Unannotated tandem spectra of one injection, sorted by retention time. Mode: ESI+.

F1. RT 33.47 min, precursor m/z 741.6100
271.3016 26
401.3859 18
457.2253 63
459.3481 49
643.6029 33
681.5786 52
682.6792 52
683.5524 34
696.7135 31
703.5978 82
705.5131 32
706.6873 88
723.5547 100
724.5300 48

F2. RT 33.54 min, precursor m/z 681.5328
323.2092 100
324.1460 5
341.2262 2
367.1996 2
379.2884 3
397.2538 55
398.2542 4
415.2635 3
621.6240 2
623.5859 2
625.6768 2
651.7337 2
663.5443 13
664.4723 3

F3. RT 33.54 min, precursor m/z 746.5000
101.0595 35
111.0439 10
115.0752 28
129.0543 8
183.1009 15
184.0728 42
187.0959 10
201.1114 8
229.2153 16
241.1428 11
255.1581 6
283.2625 100
301.1637 28
469.3506 6

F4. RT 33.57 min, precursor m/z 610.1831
149.0445 19
167.0550 6
221.0836 29
225.0424 3
239.0942 18
266.9982 5
281.0505 15
285.0091 35
299.0612 24
344.9756 6
355.0690 100
400.9838 13
415.0357 10
418.9943 9

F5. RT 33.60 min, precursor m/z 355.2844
95.0855 5
97.1012 3
109.1012 4
123.1168 3
149.0595 10
177.0908 11
233.1533 66
266.9976 4
285.0094 30
296.3305 11
299.1638 100
312.3252 4
313.3292 3
324.3251 3

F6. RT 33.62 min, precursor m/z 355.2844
113.1326 10
130.9793 30
233.1494 17
243.1519 84
267.0859 8
295.3521 9
296.3292 8
297.2571 3
299.1861 46
313.3060 7
319.2330 4
337.3095 40
338.3459 6
355.2793 100

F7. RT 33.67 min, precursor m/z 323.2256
111.1220 7
165.2064 8
197.1902 12
221.2188 7
239.1025 12
263.2236 10
265.2362 8
267.2805 6
277.2814 11
287.3282 12
291.2914 6
295.0815 7
305.2938 100
306.2529 6

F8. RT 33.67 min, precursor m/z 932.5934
101.0595 56
111.0438 17
115.0751 17
129.0543 10
169.0853 10
183.1009 17
187.0959 31
229.2152 13
241.1427 35
283.2625 100
287.1479 26
301.1636 30
469.3509 16
487.2523 8

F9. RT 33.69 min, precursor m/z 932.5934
283.2086 41
287.1292 11
301.1144 15
469.4237 26
483.4885 25
487.2613 58
655.5355 15
669.6071 47
687.4021 100
797.5706 13
834.7256 4
855.5807 38
914.5834 9
915.6145 5

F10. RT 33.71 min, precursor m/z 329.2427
174.9690 11
187.1320 12
197.1646 15
203.2377 12
251.0914 42
253.0373 81
255.1902 12
269.1848 18
273.2215 9
283.2278 11
293.2970 15
299.3551 30
311.2971 100
312.2647 18

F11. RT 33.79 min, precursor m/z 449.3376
305.2737 4
307.3402 4
347.3635 4
361.4192 4
363.3444 6
389.4762 18
391.3894 27
393.4150 22
403.4354 5
405.4712 5
413.4391 9
417.4644 26
431.4640 100
432.7281 17

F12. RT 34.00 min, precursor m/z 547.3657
418.3833 8
421.3046 10
427.3859 8
473.4526 7
487.4492 22
489.4495 35
491.3686 14
511.5406 14
512.4512 9
515.4522 58
516.3622 7
528.4890 16
529.5009 100
530.5090 90

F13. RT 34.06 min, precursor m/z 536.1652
147.0652 3
149.0445 51
167.0550 16
221.0837 11
223.0630 9
225.0424 3
239.0941 6
281.0506 59
299.0611 100
326.9649 5
341.0171 8
344.9754 20
359.0278 15
415.0356 46

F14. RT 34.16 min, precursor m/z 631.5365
364.3091 4
390.3785 1
476.4561 16
477.4964 1
502.4879 4
518.6144 1
519.4772 100
520.5099 4
523.1309 1
546.1820 2
571.5312 2
573.4794 2
613.5005 6
614.5669 2

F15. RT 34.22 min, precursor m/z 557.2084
183.0900 8
339.9747 9
371.2353 2
469.1122 1
497.3864 2
499.3777 1
501.3975 2
521.4945 1
525.3932 1
538.5477 5
540.0585 100
540.6833 3
549.0215 1

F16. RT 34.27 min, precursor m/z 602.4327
270.3031 14
423.9648 9
476.4136 14
515.4005 100
530.4875 11
542.3344 16
543.5156 19
544.3490 22
546.4792 22
566.5297 11
567.5709 16
583.7023 10
584.5391 96
585.5317 95

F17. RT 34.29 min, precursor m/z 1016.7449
227.1488 100
227.9427 3
255.2898 5
271.1836 7
309.3426 1
359.3282 8
403.2779 2
579.4088 2
773.6050 1
931.7609 1
932.6177 1
981.0804 1
999.1064 5
999.8752 12

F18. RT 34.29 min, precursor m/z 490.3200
206.1614 2
233.1522 3
234.1567 3
235.1593 2
251.1644 2
252.1669 6
253.1690 3
321.1227 4
322.1284 7
377.1868 38
378.1898 100
433.2481 11
434.2525 68
490.3134 19

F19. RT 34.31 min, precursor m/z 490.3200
377.2469 3
378.2142 7
433.3529 21
434.2779 100
435.1360 3
455.3776 1
472.4504 4
473.3848 30

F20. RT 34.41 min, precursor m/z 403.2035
118.0967 2
197.1904 1
286.3416 6
291.1683 3
329.1583 7
347.2032 100
347.8939 2
375.4135 1
385.4013 15
386.4479 3

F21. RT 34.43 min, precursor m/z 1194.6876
325.2810 39
643.7083 49
782.6853 71
872.4844 53
888.6458 75
910.5137 73
915.0275 64
916.7213 72
1009.1469 42
1039.7097 100
1046.6134 41
1107.5955 52
1126.7449 60
1176.9526 42

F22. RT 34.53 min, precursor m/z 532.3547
108.9965 23
109.1004 40
249.1925 30
265.1740 25
290.1521 20
304.1278 21
324.9073 25
419.2312 53
420.1965 100
420.2394 49
444.3121 26
475.2869 46
476.2966 87

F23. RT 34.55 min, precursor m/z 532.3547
419.4051 11
447.1940 9
455.2503 6
457.3548 6
472.2281 26
474.4742 14
475.4939 26
476.3831 100
487.5591 7
497.3979 10
500.4908 13
513.7883 11
514.5453 68
515.4304 62

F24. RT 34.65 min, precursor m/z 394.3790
137.1437 5
151.0072 9
267.2306 5
281.2513 17
282.2895 8
293.2971 5
333.2925 5
335.3129 6
338.3074 8
348.7921 5
359.4460 9
366.4521 6
376.3762 100
377.3814 38

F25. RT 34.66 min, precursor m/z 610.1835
149.0446 44
167.0551 13
221.0838 49
225.0424 7
239.0943 31
266.9984 13
281.0507 29
285.0092 92
299.0613 50
344.9758 14
355.0692 100
400.9841 25
415.0358 9
418.9943 16

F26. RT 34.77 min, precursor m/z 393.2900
113.1071 31
114.1136 16
149.0219 53
150.0231 55
150.9924 34
166.9510 14
261.1151 10
262.0946 17
263.0826 19
279.2563 16
280.1985 67
281.1820 100
335.3402 50
375.3794 80

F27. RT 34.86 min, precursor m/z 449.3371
123.0866 4
191.2088 4
235.1657 4
307.3672 5
318.3176 3
349.3808 4
355.2563 4
363.2275 3
375.3985 5
376.3265 6
389.4292 18
413.5082 4
431.3983 100
432.4947 6

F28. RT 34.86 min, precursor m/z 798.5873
120.9650 9
162.9546 12
170.9669 7
184.0727 66
207.9973 100
397.1920 7
409.7804 7
448.4794 8
465.9837 7
536.5688 7
591.5287 23
613.5214 10
631.5052 7
651.1990 7

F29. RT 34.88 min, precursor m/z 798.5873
184.0626 25
208.0083 29
516.3429 17
613.6675 32
711.5750 44
713.5457 19
734.8254 15
738.5524 22
739.5537 100
740.7021 19
762.7612 21
766.6648 18
780.5369 48
781.6219 23

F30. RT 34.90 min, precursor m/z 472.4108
233.1842 2
234.1661 2
251.1940 6
252.2218 3
345.1876 43
346.2159 100
347.1876 2
412.1997 1
416.3068 1
417.2438 6
426.3722 1
437.4222 2
454.3388 12
455.3298 10

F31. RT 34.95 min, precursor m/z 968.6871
227.1847 100
271.2709 2
359.2682 4
487.4971 5
531.4433 4
557.4766 1
594.2493 15
595.2784 2
612.3339 1
725.5327 1
769.6606 2
951.6359 21

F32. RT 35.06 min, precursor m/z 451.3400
151.1486 6
169.0981 5
193.2063 4
321.3699 5
335.4127 4
349.2748 4
391.4079 19
392.3280 21
393.4267 7
405.6547 9
415.4520 15
419.4254 10
433.3935 100
434.4824 8

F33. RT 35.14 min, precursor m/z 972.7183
227.1499 100
228.1871 2
255.2199 3
271.1568 6
315.2417 2
359.2376 9
729.6732 2
955.7441 12

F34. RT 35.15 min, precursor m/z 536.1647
104.1069 9
149.0446 53
167.0551 16
221.0838 10
223.0630 10
225.0424 5
239.0943 6
281.0507 59
299.0613 100
326.9649 6
341.0172 8
344.9758 23
359.0278 15
415.0359 37

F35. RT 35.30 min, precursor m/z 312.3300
97.1010 1
312.3254 100

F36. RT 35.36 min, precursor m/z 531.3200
419.2288 9
475.2829 100
475.8936 3
512.5650 2
513.4794 3

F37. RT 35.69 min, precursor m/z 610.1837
149.0445 16
167.0551 5
221.0837 26
225.0422 3
239.0942 15
266.9986 4
281.0507 12
285.0091 27
299.0612 21
344.9755 4
355.0691 100
400.9839 11
415.0356 10
418.9942 7

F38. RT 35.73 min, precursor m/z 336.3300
156.1685 2
191.2162 2
210.2672 2
212.2036 5
221.2643 3
226.2826 4
235.2525 2
240.2766 4
254.2975 3
280.3013 3
301.3139 38
318.3682 8
319.3576 100
320.2378 2

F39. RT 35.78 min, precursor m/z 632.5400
364.3622 2
476.4688 5
477.4597 10
478.4572 11
503.5520 2
518.4902 6
519.4941 47
520.4722 100
558.3264 1
560.5386 2
574.4734 2
614.5151 3
615.4491 3
617.5230 3

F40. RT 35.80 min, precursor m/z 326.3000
97.0862 3
111.1411 2
123.0557 1
137.1822 2
167.2104 1
267.2538 100
268.2917 23
284.3031 10
290.3383 2
294.3632 3
308.2912 10
309.3069 3

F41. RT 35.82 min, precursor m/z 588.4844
457.5106 13
503.2647 21
511.5884 11
512.6122 15
528.6014 15
530.5072 47
532.4938 11
545.4659 11
546.5070 10
552.4816 15
553.5089 34
570.4923 100
571.5115 41
580.0264 30

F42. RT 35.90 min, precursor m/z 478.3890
251.9463 6
350.3690 6
364.3496 7
365.3999 10
391.3766 11
404.3515 12
418.5154 16
419.4175 10
420.4063 8
434.5128 10
443.4430 9
459.5368 23
460.5094 100
461.4871 73

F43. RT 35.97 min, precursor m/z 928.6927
227.1391 100
227.7776 5
271.2722 5
315.2303 2
359.2730 7
685.5570 2
910.6982 2
911.7578 13

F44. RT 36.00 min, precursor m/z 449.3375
123.0760 5
321.2574 5
323.1403 5
377.3208 5
389.3782 25
391.3196 13
393.4082 10
403.4140 5
405.1846 4
413.4029 10
417.4018 11
431.4199 100
432.2454 13
433.1030 9

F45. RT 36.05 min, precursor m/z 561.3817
251.2063 11
431.2296 5
487.4338 9
501.5157 27
502.4659 13
503.5364 23
505.3967 7
517.3017 9
525.3943 7
528.9894 7
529.5916 14
542.5031 20
543.4894 100
544.4993 29

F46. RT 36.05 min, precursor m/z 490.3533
106.8874 42
109.1008 76
111.1150 41
123.1166 48
151.1465 42
273.1124 43
324.3251 76
371.1647 51
378.1866 50
378.2981 100
401.9869 47
432.3874 53
472.4128 88
473.4273 68

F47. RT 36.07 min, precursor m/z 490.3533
151.1881 6
273.1286 8
329.1907 14
427.5135 3
431.4854 4
432.4116 4
434.3701 7
454.7551 5
455.4431 22
458.4541 3
471.7978 4
472.4939 23
473.3563 100
474.3980 3

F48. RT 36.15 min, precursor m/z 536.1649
147.0651 3
149.0444 48
167.0550 14
221.0836 11
223.0629 11
225.0423 4
239.0943 6
281.0505 59
299.0611 100
326.9646 5
341.0169 8
344.9754 20
359.0276 16
415.0355 47

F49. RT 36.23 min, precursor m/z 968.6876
111.0438 3
133.0858 1
171.1375 19
199.1684 3
227.1999 100
255.2311 3
283.2626 18

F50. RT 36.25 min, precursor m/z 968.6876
227.1523 100
228.1478 4
255.2225 4
283.2236 41
287.1985 2
359.3091 2
619.5140 2
856.8608 2
867.1691 2
883.6173 2
933.8473 2
950.5378 7
951.7516 25
952.9132 2

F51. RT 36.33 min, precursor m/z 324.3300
123.1303 2
125.0857 2
142.0439 2
170.1602 2
184.1989 3
198.2289 5
205.1944 2
209.0882 3
212.2238 5
254.2923 5
268.2912 5
289.3339 52
306.3548 7
307.3673 100

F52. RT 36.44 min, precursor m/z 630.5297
363.3478 2
364.3909 2
475.4352 3
476.5070 14
477.5529 9
502.4393 2
518.5013 29
519.4761 100
520.1159 4
545.5775 1
559.5935 2
573.5526 2
613.5422 4
616.7198 2

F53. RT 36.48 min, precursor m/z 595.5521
286.1849 100
287.1551 3
508.3438 3
511.4378 3
519.5123 35
521.4459 5
535.5219 10
537.4427 7
538.9396 5
551.5251 4
563.5753 3
577.4854 37
578.4437 7
586.8505 5

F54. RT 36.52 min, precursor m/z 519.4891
209.1342 2
210.1217 100
210.8293 3
227.1849 32
459.3670 3
461.4596 3
463.3087 2
473.4741 2
483.5087 2
484.5868 3
487.4126 3
501.5236 20
502.5376 74
503.3572 3

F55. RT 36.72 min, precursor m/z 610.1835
149.0445 17
167.0550 5
221.0836 26
225.0424 3
239.0941 16
266.9984 4
281.0504 13
285.0089 28
299.0610 21
344.9752 5
355.0689 100
400.9838 10
415.0356 10
418.9937 7

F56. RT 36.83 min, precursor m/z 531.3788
400.7377 3
419.2649 10
443.4245 3
471.3277 5
472.4997 4
473.4427 10
474.4608 8
475.3302 100
476.1973 4
485.2651 4
489.4316 6
513.4290 31
514.3859 9
515.3922 4

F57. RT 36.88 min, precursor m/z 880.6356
227.2184 100
227.9760 3
359.3578 2
425.4508 1
487.4867 5
521.4296 1
522.3211 2
531.5010 2
637.5863 2
681.5640 1
793.7065 4
845.7322 3
862.6798 4
863.7383 16

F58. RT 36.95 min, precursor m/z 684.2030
149.0445 29
167.0551 8
221.0835 36
225.0422 31
239.0941 21
281.0504 10
285.0089 20
299.0609 18
341.0169 49
355.0689 66
359.0277 100
400.9839 10
429.0877 35
475.0021 7

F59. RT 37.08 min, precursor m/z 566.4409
227.1926 11
298.3279 9
366.4136 11
369.3871 34
481.2751 11
491.5545 10
492.5879 10
506.5137 16
507.4359 9
531.5617 18
534.5228 11
535.4266 15
548.4990 100
549.5659 94

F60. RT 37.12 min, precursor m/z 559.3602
250.2728 9
325.3424 7
349.3478 6
357.2502 6
447.4535 8
499.4143 11
501.4462 17
502.3729 13
503.3752 38
524.5766 8
540.6404 13
541.5216 100
542.5433 47

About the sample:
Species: Homo sapiens
Instrument: LTQ Orbitrap Velos
Preparation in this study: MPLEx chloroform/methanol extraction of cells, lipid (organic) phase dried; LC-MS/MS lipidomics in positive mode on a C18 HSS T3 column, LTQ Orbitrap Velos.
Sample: time: 12 h; treatment: icMERS-CoV infection; method: lipidomics LC-MS/MS, HSST3 column, positive mode; material: primary lung fibroblasts
Project: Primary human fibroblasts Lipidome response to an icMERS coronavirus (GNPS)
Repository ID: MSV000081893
